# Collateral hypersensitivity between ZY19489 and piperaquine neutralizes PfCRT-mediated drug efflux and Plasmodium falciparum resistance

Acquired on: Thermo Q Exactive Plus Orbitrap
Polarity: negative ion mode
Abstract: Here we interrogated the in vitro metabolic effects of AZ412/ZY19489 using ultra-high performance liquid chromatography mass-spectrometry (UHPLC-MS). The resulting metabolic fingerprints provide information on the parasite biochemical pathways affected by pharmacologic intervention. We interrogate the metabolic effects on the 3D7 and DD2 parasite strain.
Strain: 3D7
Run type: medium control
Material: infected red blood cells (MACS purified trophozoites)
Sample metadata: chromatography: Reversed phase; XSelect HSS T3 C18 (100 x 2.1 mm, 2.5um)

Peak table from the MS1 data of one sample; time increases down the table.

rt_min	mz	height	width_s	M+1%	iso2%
20.14	451.319	2.3e5	28	29	-
20.14	376.251	1.9e5	26	-	-
20.14	427.274	1.3e5	8	-	-
20.14	445.321	1.3e5	10	-	-
20.14	255.197	1.2e5	7	-	-
20.14	315.230	1.2e5	7	-	-
20.14	513.392	9.3e4	4	-	-
20.14	373.245	8.9e4	12	-	-
20.14	375.251	7.4e4	5	-	-
20.14	294.172	6.5e4	6	-	-
20.15	425.259	3.2e5	9	25	35
20.15	565.423	2.3e5	3	-	-
20.15	567.439	2.1e5	4	-	-
20.15	347.235	1.8e5	13	-	-
20.15	304.169	1.8e5	5	-	-
20.15	258.198	1.6e5	5	-	-
20.15	509.361	1.6e5	6	-	-
20.15	351.207	1.4e5	6	-	-
20.15	560.361	9.8e4	3	-	-
20.15	433.358	9.8e4	18	-	-
20.15	412.227	7.7e4	33	-	-
20.15	495.381	7.3e4	5	-	-
20.15	336.275	6.8e4	5	-	-
20.15	484.449	6.3e4	3	-	-
20.15	445.309	6.2e4	4	-	-
20.16	328.250	3.1e5	14	-	-
20.16	365.318	1.1e5	5	-	-
20.16	491.314	9.8e4	43	-	-
20.16	454.355	7.4e4	10	-	-
20.16	391.239	7.0e4	33	-	-
20.16	495.309	6.4e4	34	-	-
20.16	316.169	6.1e4	4	-	-
20.17	368.245	6.8e5	7	21	-
20.17	296.224	3.0e5	13	-	-
20.17	372.288	2.7e5	6	-	-
20.17	405.277	2.6e5	27	26	-
20.17	295.240	2.0e5	6	-	-
20.17	300.174	7.7e4	3	-	-
20.17	342.266	6.2e4	5	-	-
20.18	334.217	1.9e5	7	-	-
20.18	344.201	1.7e5	6	-	-
20.18	331.217	1.3e5	5	-	-
20.18	351.302	1.0e5	5	-	-
20.18	481.366	8.9e4	7	-	-
20.18	323.201	7.5e4	5	-	-
20.18	257.176	7.4e4	4	-	-
20.18	327.219	7.1e4	3	-	-
20.19	431.342	8.1e4	12	-	-
20.19	408.232	6.7e4	3	-	-
20.19	327.266	6.4e4	6	-	-
20.20	358.261	7.3e5	7	20	-
20.20	432.277	1.4e5	8	-	-
20.20	413.376	9.6e4	5	-	-
20.20	473.397	8.8e4	8	-	-
20.20	350.307	7.8e4	3	-	-
20.20	496.413	6.8e4	4	-	-
20.20	310.198	6.5e4	2	-	-
20.20	345.196	6.5e4	12	-	-
20.21	361.272	5.3e5	5	23	-
20.21	368.201	5.0e5	5	26	34
20.21	279.209	5.0e5	8	17	-
20.21	264.197	4.2e5	11	18	-
20.21	365.282	3.3e5	7	22	-
20.21	479.387	2.7e5	8	27	-
20.21	571.167	2.2e5	5	26	-
20.21	443.269	1.8e5	12	-	-
20.21	337.227	1.6e5	5	-	-
20.21	263.166	1.5e5	6	-	-
20.21	451.356	1.5e5	7	-	-
20.21	326.198	1.5e5	7	-	-
20.21	360.219	1.4e5	51	-	-
20.21	449.353	1.2e5	5	-	-
20.21	334.287	9.5e4	4	-	-
20.21	279.234	8.4e4	13	-	-
20.21	363.243	7.1e4	7	-	-
20.21	442.238	7.0e4	13	-	-
20.21	409.228	6.6e4	5	-	-
20.21	284.188	6.3e4	5	-	-
20.22	464.303	6.7e5	6	24	18
20.22	403.256	3.3e5	5	26	-
20.22	288.219	2.4e5	6	-	-
20.22	455.387	1.8e5	14	-	-
20.22	457.366	1.5e5	20	-	-
20.22	431.293	1.3e5	28	-	-
20.22	556.471	1.2e5	7	-	-
20.22	438.307	6.9e4	17	-	-
20.23	401.339	2.4e5	17	24	-
20.23	338.271	2.2e5	8	-	-
20.23	335.235	1.7e5	7	-	-
20.23	373.251	7.8e4	9	-	-
20.23	383.264	7.4e4	10	-	-
20.23	349.222	6.9e4	8	-	-
20.24	294.208	2.7e5	6	-	-
20.24	329.282	1.3e5	24	-	-
20.24	436.272	1.2e5	59	-	-
20.24	346.251	7.8e4	4	-	-
20.24	415.262	6.2e4	22	-	-
20.25	465.298	4.3e5	8	28	-
20.25	294.244	1.5e5	5	-	-
20.25	374.212	9.7e4	13	-	-
